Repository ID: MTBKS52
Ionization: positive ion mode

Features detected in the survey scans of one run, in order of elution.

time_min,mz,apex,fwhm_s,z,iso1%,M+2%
17.72,841.727,3.1e1,5,-,-,-
17.72,715.618,2.8e1,2,-,-,-
17.72,990.693,2.2e1,4,-,-,-
17.73,659.566,5.5e1,5,-,-,-
17.73,870.702,5.4e1,9,-,-,-
17.73,710.615,4.6e1,8,-,-,-
17.73,575.476,3.8e1,3,-,-,-
17.73,1143.629,1.5e1,6,-,-,-
17.74,441.273,4.5e1,6,-,-,-
17.74,589.500,4.5e1,8,-,-,-
17.74,507.442,2.2e1,4,-,-,-
17.75,540.517,5.2e1,5,-,-,-
17.75,628.521,5.1e1,7,-,-,-
17.75,670.576,4.9e1,4,-,-,-
17.75,643.543,4.8e1,12,-,-,-
17.75,526.496,4.5e1,9,-,-,-
17.75,553.519,3.5e1,6,-,-,-
17.75,1221.632,2.6e1,3,-,-,-
17.75,242.920,2.3e1,4,-,-,-
17.75,517.411,1.7e1,6,-,-,-
17.76,656.555,5.4e1,6,-,-,-
17.76,651.602,5.2e1,6,-,-,-
17.76,585.467,3.7e1,5,-,-,-
17.76,547.454,3.4e1,7,-,-,-
17.76,534.470,3.3e1,5,-,-,-
17.76,523.463,3.0e1,5,-,-,-
17.77,540.510,5.7e1,4,-,-,-
17.77,702.614,5.6e1,6,-,-,-
17.77,536.473,5.6e1,3,-,-,-
17.77,565.500,5.0e1,4,-,-,-
17.77,537.880,4.4e1,4,-,-,-
17.77,627.512,4.2e1,11,-,-,-
17.77,756.655,3.7e1,4,-,-,-
17.77,786.738,3.4e1,4,-,-,-
17.77,1210.606,2.8e1,3,-,-,-
17.78,595.554,5.2e1,11,-,-,-
17.78,601.491,5.0e1,2,-,-,-
17.78,563.487,5.0e1,15,-,-,-
17.78,615.509,4.8e1,7,-,-,-
17.78,685.584,4.4e1,3,-,-,-
17.78,773.732,3.6e1,3,-,-,-
17.78,825.621,3.4e1,4,-,-,-
17.78,539.499,3.2e1,5,-,-,-
17.78,544.433,2.0e1,3,-,-,-
17.78,939.662,1.9e1,3,-,-,-
17.78,587.477,5.3e1,5,-,-,-
17.78,657.551,5.2e1,3,-,-,-
17.78,567.528,4.6e1,10,-,-,-
17.78,746.655,3.9e1,4,-,-,-
17.78,561.472,3.4e1,4,-,-,-
17.79,671.563,5.4e1,12,-,-,-
17.79,617.530,5.1e1,6,-,-,-
17.80,712.603,3.7e1,3,-,-,-
17.82,102.512,5.2e1,3,-,-,-
17.83,138.975,4.8e1,3,-,-,-
17.83,178.990,3.3e1,6,-,-,-
17.83,399.793,3.0e1,3,-,-,-
17.83,195.994,2.0e1,6,-,-,-
17.84,358.794,5.5e1,7,-,-,-
17.84,391.777,3.5e1,4,-,-,-
17.84,130.010,3.3e1,8,-,-,-
17.88,249.897,3.7e1,3,-,-,-
17.88,286.880,3.7e1,4,-,-,-
17.88,342.793,3.1e1,5,-,-,-
17.88,212.880,2.8e1,4,-,-,-
17.88,426.735,2.6e1,5,-,-,-
17.88,311.805,1.8e1,4,-,-,-
17.89,425.735,4.6e1,3,-,-,-
17.89,413.721,3.5e1,5,-,-,-
17.89,312.794,3.2e1,4,-,-,-
17.89,131.932,5.9e1,4,-,-,-
17.89,283.907,2.7e1,3,-,-,-
17.89,436.701,7.4e0,5,-,-,-
17.90,139.991,3.8e1,3,-,-,-
17.90,421.767,2.7e1,3,-,-,-
17.91,223.988,3.4e1,4,-,-,-
17.91,138.970,1.5e1,7,-,-,-
17.92,156.968,4.4e1,4,-,-,-
17.92,125.971,3.3e1,3,-,-,-
17.92,163.993,2.1e1,7,-,-,-
17.92,463.677,1.4e1,3,-,-,-
17.93,156.973,5.3e1,12,-,-,-
17.93,256.882,3.5e1,5,-,-,-
17.93,129.957,2.3e1,8,-,-,-
17.93,425.760,1.9e1,3,-,-,-
17.93,306.879,1.6e1,3,-,-,-
17.93,454.744,1.2e1,8,-,-,-
17.94,409.771,1.6e1,4,-,-,-
17.94,160.964,1.4e1,7,-,-,-
17.94,453.754,4.6e1,4,-,-,-
17.94,280.886,8.8e0,5,-,-,-
17.94,173.003,7.1e0,3,-,-,-
17.95,140.961,3.7e1,3,-,-,-
17.95,110.523,3.5e1,10,-,-,-
17.96,275.881,5.0e1,6,-,-,-
17.96,451.766,1.5e1,6,-,-,-
17.96,122.968,1.0e1,7,-,-,-
17.97,259.883,3.8e1,6,-,-,-
17.97,109.026,1.7e1,11,-,-,-
17.98,125.473,2.3e1,11,-,-,-
